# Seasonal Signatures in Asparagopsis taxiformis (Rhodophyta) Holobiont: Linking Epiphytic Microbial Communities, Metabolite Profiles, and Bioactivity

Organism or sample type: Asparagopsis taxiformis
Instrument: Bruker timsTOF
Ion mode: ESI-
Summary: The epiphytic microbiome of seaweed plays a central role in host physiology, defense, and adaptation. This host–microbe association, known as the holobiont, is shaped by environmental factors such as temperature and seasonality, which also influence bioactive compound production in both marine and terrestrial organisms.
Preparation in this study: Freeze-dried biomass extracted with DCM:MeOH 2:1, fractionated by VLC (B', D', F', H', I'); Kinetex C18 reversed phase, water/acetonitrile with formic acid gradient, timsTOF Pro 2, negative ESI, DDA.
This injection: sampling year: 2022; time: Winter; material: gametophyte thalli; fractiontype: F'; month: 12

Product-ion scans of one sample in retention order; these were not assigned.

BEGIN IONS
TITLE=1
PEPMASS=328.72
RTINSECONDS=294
160.84 100
END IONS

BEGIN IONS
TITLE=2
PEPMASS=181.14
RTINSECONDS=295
180.84 100
END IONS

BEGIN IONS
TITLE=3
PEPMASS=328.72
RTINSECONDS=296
160.84 100
END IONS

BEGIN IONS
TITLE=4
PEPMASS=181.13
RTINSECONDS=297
180.84 100
100.93 39
END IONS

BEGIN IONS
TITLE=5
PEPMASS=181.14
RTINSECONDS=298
180.84 100
179.84 19
END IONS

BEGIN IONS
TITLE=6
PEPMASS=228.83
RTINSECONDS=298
228.20 100
END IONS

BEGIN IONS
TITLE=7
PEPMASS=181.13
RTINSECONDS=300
180.84 100
END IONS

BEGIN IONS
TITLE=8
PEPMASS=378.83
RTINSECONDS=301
184.83 100
END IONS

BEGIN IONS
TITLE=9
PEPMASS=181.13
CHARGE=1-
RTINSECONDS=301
180.84 100
END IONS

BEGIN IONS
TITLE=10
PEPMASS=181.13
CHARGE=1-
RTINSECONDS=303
180.84 100
100.93 27
END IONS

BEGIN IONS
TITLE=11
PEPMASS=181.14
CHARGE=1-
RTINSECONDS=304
180.84 100
END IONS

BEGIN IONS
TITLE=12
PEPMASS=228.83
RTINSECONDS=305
188.94 100
END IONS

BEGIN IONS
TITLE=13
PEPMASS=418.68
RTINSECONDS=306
158.85 28
126.91 100
124.99 26
END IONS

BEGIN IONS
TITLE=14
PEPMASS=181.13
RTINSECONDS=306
180.84 100
END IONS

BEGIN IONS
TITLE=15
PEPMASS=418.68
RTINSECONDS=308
372.67 36
182.82 38
160.84 77
158.84 48
126.90 100
END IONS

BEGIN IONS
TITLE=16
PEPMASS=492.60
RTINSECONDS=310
447.23 46
184.83 63
182.83 100
161.83 59
126.91 100
END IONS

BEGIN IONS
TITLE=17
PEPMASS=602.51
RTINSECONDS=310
182.83 100
170.85 68
END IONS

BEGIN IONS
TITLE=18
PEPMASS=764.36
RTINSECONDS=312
376.67 7
374.67 58
373.68 3
372.67 100
370.67 50
368.68 5
292.75 2
162.84 20
160.84 60
158.85 22
END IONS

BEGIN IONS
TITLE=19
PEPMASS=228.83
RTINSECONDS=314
126.91 100
END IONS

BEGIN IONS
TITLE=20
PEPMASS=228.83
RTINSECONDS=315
126.90 100
END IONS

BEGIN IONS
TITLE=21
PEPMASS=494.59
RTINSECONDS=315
126.90 100
103.00 61
END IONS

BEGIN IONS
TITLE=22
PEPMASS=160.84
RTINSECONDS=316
160.84 100
END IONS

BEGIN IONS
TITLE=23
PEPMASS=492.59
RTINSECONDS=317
126.91 100
END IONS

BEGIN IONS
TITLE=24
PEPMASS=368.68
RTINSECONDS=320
236.75 5
160.84 42
158.85 100
158.75 4
126.90 8
END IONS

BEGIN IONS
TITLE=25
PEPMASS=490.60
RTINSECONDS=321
371.72 100
END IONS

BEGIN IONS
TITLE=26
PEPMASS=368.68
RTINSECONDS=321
160.84 36
158.85 100
126.90 13
END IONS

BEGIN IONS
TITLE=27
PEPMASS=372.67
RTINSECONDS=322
240.75 3
238.75 4
162.84 37
160.84 100
158.85 21
END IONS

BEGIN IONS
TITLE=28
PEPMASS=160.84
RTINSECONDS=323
160.84 100
END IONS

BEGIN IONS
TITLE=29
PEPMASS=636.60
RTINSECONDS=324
402.75 49
372.75 42
323.84 72
322.84 85
321.82 100
320.82 66
290.83 49
184.82 57
103.00 44
END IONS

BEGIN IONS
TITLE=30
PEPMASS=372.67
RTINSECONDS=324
240.75 3
238.75 2
162.84 32
160.84 100
158.85 20
END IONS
